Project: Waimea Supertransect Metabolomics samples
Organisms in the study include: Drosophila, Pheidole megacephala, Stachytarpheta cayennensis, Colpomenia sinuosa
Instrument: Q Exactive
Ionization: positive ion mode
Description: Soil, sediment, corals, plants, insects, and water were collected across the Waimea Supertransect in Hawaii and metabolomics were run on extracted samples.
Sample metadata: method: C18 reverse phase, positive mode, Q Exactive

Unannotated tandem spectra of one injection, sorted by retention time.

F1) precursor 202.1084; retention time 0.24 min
79.0297  26, 93.0453  29, 95.0606  18,
96.0453  13, 111.0561  12, 119.0603  12,
120.0558  84, 121.0636  25, 132.0560  35,
134.0716  11, 161.0822  999, 179.0927  620,
193.8878  11, 202.1085  116

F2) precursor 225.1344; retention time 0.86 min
120.0559  23, 161.0822  779, 179.0928  119,
193.1084  999, 225.1344  30

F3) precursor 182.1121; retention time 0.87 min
85.0406  48, 86.0437  19, 99.0562  58,
100.0533  11, 100.0596  39, 109.0597  13,
125.0836  11, 141.1029  16, 149.0824  138,
150.0864  999, 182.1127  214

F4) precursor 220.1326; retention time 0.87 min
93.0454  24, 106.0532  47, 111.0917  13,
122.0712  21, 124.0635  29, 134.9661  13,
137.0825  21, 139.0505  35, 140.8403  13,
147.0676  28, 147.0790  205, 162.0898  23,
163.0976  78, 164.0828  12, 165.0899  30,
179.0930  26, 187.0979  393, 188.1057  999,
202.1091  16, 220.1343  18

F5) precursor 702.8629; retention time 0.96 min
90.9771  394, 158.9641  505, 226.9514  999,
294.9386  42, 362.9260  173, 430.9124  44

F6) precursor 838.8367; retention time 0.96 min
90.9771  296, 158.9642  468, 195.8484  10,
202.0051  11, 226.9514  999, 294.9387  42,
362.9261  209, 430.9137  144, 498.9002  18,
566.5665  10, 775.4954  11

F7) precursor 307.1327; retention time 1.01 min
90.9771  82, 111.9847  77, 113.9640  638,
130.9904  43, 131.9743  780, 140.9874  95,
141.0109  510, 149.9854  111, 154.9904  136,
155.0269  88, 157.0060  999, 157.9897  95,
173.0010  289, 179.9851  49, 181.0173  69,
182.0378  137, 190.0037  68, 200.0482  46,
223.0290  202, 223.0645  276, 241.0745  410,
266.1126  50

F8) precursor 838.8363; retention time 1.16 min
90.9771  317, 158.9641  491, 226.9514  999,
294.9379  38, 362.9264  218, 430.9133  153,
498.8997  16

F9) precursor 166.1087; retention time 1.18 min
84.0564  15, 124.0872  41, 125.0824  999,
149.0821  166, 166.1087  234

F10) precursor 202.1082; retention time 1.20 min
79.0296  19, 93.0451  57, 95.0608  16,
96.0449  19, 111.0553  12, 119.0606  27,
120.0558  106, 121.0637  27, 132.0556  19,
134.0712  23, 161.0822  999, 179.0928  230,
202.1088  116

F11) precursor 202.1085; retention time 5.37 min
93.0452  35, 95.0612  12, 96.0451  12,
113.1051  11, 119.0607  21, 120.0559  89,
121.0639  32, 132.0565  16, 134.0716  33,
161.0822  999, 179.0928  358, 187.1788  12,
202.1087  122

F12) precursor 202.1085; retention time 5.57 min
79.0302  14, 93.0456  39, 95.0612  16,
96.0451  20, 119.0614  14, 120.0559  79,
121.0636  24, 128.9515  19, 132.0566  29,
134.0720  31, 161.0821  999, 175.0985  15,
179.0927  356, 202.1086  120
